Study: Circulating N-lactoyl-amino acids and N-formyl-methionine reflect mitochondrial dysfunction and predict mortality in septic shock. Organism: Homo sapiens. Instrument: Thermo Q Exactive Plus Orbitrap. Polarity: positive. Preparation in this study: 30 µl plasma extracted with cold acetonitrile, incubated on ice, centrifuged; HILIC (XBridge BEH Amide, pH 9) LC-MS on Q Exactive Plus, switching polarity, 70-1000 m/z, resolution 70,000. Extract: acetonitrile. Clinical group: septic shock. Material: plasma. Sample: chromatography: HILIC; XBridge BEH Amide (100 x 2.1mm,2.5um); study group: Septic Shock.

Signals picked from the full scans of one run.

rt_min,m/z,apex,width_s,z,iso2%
7.18,245.057,2.9e5,12,-,-
7.18,261.031,1.5e5,15,-,-
7.18,226.116,1.3e5,15,-,-
7.18,736.713,1.2e5,11,-,-
7.18,178.059,8.7e4,37,-,-
7.21,724.723,1.4e6,15,2,-
7.21,302.135,4.7e5,15,1,-
7.21,303.155,3.6e5,7,-,-
7.21,317.056,3.5e5,126,-,-
7.21,118.123,3.0e5,67,-,-
7.21,160.097,2.4e5,12,-,-
7.21,342.138,1.8e5,11,-,-
7.21,299.095,1.6e5,12,-,-
7.21,197.624,1.3e5,15,-,-
7.21,142.086,1.1e5,11,-,-
7.21,264.017,1.0e5,16,-,-
7.21,735.713,8.9e4,13,2,-
7.23,197.116,8.4e5,11,-,-
7.23,218.100,7.8e5,11,1,-
7.23,300.092,5.4e5,13,1,-
7.23,205.118,2.8e5,11,-,-
7.23,222.115,1.3e5,10,-,-
7.23,389.973,1.2e5,66,-,-
7.23,92.071,8.6e4,18,-,-
7.23,300.969,7.7e4,19,-,-
7.25,197.627,1.3e5,9,-,-
7.25,194.626,1.3e5,10,-,-
7.25,234.074,8.7e4,8,-,-
7.25,737.214,8.2e4,11,-,-
7.27,196.126,1.4e6,11,1,-
7.27,196.103,4.7e5,8,-,-
7.27,196.027,4.2e5,10,-,-
7.27,196.147,2.2e5,9,-,-
7.27,73.028,1.3e5,10,-,-
7.27,258.145,1.3e5,6,-,-
7.27,134.081,1.1e5,12,-,-
7.27,298.132,7.8e4,8,-,-
7.29,88.076,4.6e5,38,-,-
7.29,196.208,3.1e5,6,-,-
7.29,316.142,2.8e5,12,1,-
7.29,196.090,2.3e5,10,-,-
7.29,196.136,1.9e5,13,-,-
7.29,274.095,1.2e5,18,-,-
7.29,146.081,1.2e5,32,-,-
7.31,196.159,1.5e5,9,-,-
7.31,196.082,1.0e5,6,-,-
7.31,194.102,8.1e4,51,-,-
7.33,142.948,5.6e5,16,-,-
7.33,184.073,4.6e5,21,1,-
7.37,304.162,5.8e5,9,1,-
7.39,288.167,8.5e4,9,-,-
7.41,279.155,3.4e5,12,1,-
7.41,120.066,2.3e5,21,-,-
7.41,290.146,2.2e5,9,-,-
7.41,166.087,7.5e4,43,-,-
7.43,147.077,1.5e6,35,-,-
7.43,124.087,2.8e5,92,-,-
7.43,217.155,2.2e5,9,-,-
7.43,236.998,1.1e5,49,-,-
7.43,142.939,1.1e5,48,-,-
7.43,164.921,8.6e4,55,-,-
7.43,169.058,8.1e4,52,-,-
7.43,263.160,7.7e4,15,-,-
7.43,193.011,7.6e4,15,-,-
7.45,189.087,3.1e5,38,-,-
7.45,276.156,2.1e5,10,-,-
7.45,196.010,1.9e5,15,-,-
7.45,182.103,8.8e4,14,-,-
7.49,262.140,1.2e5,13,-,-
7.51,88.076,5.2e5,35,-,-
7.53,128.954,8.1e5,38,-,-
7.53,114.066,4.7e5,46,-,-
7.53,144.928,3.1e5,51,-,-
7.53,74.097,2.7e5,39,-,-
7.53,172.108,1.5e5,10,-,-
7.53,186.912,1.3e5,50,-,-
7.53,168.946,8.3e4,49,-,-
7.55,75.055,5.4e5,54,-,-
7.55,204.148,5.3e5,11,-,-
7.55,80.050,3.2e5,48,-,-
7.55,180.904,2.0e5,50,-,-
7.55,188.116,1.9e5,5,-,-
7.55,375.224,1.6e5,5,-,-
7.55,158.129,1.5e5,11,-,-
7.55,244.166,9.6e4,13,-,-
7.55,70.065,9.2e4,14,-,-
7.55,71.060,8.1e4,11,-,-
7.58,114.092,5.2e5,53,-,-
7.62,142.948,8.9e5,21,-,-
7.62,399.145,5.5e5,19,1,-
7.62,219.171,8.0e4,11,-,-
7.62,284.889,7.3e4,51,-,-
7.64,357.123,8.5e4,15,-,-
7.66,242.642,1.2e5,8,2,-
7.77,233.150,9.0e4,12,-,-
7.79,187.072,8.3e4,43,-,-
7.81,128.954,8.2e5,18,-,-
7.81,359.125,1.4e5,40,-,-
7.81,188.140,1.2e5,12,-,-
7.81,224.139,7.3e4,21,-,-
